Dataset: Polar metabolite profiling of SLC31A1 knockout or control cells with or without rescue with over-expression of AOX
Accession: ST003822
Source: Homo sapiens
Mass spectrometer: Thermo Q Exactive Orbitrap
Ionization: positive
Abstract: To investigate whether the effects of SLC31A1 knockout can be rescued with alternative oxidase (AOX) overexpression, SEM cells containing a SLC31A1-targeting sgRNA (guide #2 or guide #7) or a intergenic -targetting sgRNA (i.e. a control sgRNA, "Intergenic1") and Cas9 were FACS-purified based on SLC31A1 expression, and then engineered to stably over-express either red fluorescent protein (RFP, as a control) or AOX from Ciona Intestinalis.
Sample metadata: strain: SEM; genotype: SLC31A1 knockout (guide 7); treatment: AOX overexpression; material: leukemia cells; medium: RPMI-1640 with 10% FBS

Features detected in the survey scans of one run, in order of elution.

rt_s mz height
97 184.069 2.1e5
97 87.063 2.1e5
97 702.536 1.9e5
97 825.614 1.9e5
97 764.594 1.9e5
97 728.517 1.8e5
97 764.552 1.8e5
97 84.283 1.8e5
97 457.303 1.8e5
97 92.732 1.7e5
97 781.586 1.7e5
97 87.509 1.7e5
97 78.173 1.6e5
97 740.554 1.6e5
97 87.286 1.5e5
97 433.330 1.5e5
97 90.290 1.5e5
97 89.840 1.4e5
97 88.288 1.4e5
97 352.320 1.4e5
97 211.169 1.3e5
97 85.398 1.3e5
97 88.512 1.2e5
97 692.517 1.2e5
97 81.170 1.2e5
97 728.553 1.2e5
97 890.655 1.2e5
97 783.599 1.1e5
97 313.321 1.1e5
97 846.592 9.9e4
97 92.620 8.4e4
97 93.068 8.2e4
97 86.950 8.1e4
97 82.731 7.4e4
97 88.624 7.3e4
97 81.617 6.9e4
97 78.615 6.5e4
98 118.065 4.2e5
98 105.033 4.0e5
98 678.500 2.8e5
98 275.113 2.5e5
98 327.007 2.4e5
98 84.731 1.9e5
98 392.253 1.9e5
98 308.279 1.8e5
98 78.503 1.4e5
98 291.253 1.4e5
98 79.840 1.3e5
98 558.317 1.2e5
98 77.038 1.1e5
98 322.294 1.1e5
98 82.955 1.1e5
98 209.117 1.0e5
98 159.065 9.5e4
98 237.112 9.4e4
98 190.145 9.0e4
98 85.842 8.9e4
98 84.060 7.2e4
98 79.952 6.8e4
99 387.192 1.8e5
99 368.263 1.2e5
99 92.508 8.6e4
99 331.002 8.0e4
99 90.514 6.5e4
101 736.573 3.4e5
101 530.288 3.1e5
101 293.196 2.3e5
101 264.159 2.3e5
101 470.067 1.9e5
101 294.227 1.7e5
101 209.154 1.3e5
101 749.576 1.2e5
101 84.506 1.1e5
101 281.139 1.1e5
101 277.237 1.0e5
101 88.512 9.4e4
101 293.174 9.3e4
101 83.067 6.7e4
102 840.636 3.5e5
102 801.614 2.8e5
102 90.177 2.1e5
102 78.503 1.5e5
102 384.294 1.3e5
102 81.618 1.3e5
102 310.222 1.0e5
102 572.332 9.7e4
102 760.668 8.7e4
102 316.211 8.2e4
102 296.206 7.3e4
104 689.552 2.6e5
104 239.128 2.3e5
104 87.734 2.2e5
104 358.367 2.0e5
104 78.285 1.9e5
104 125.000 1.5e5
104 277.200 1.3e5
104 731.573 1.2e5
104 825.651 1.2e5
104 144.138 7.0e4
104 137.096 6.2e4
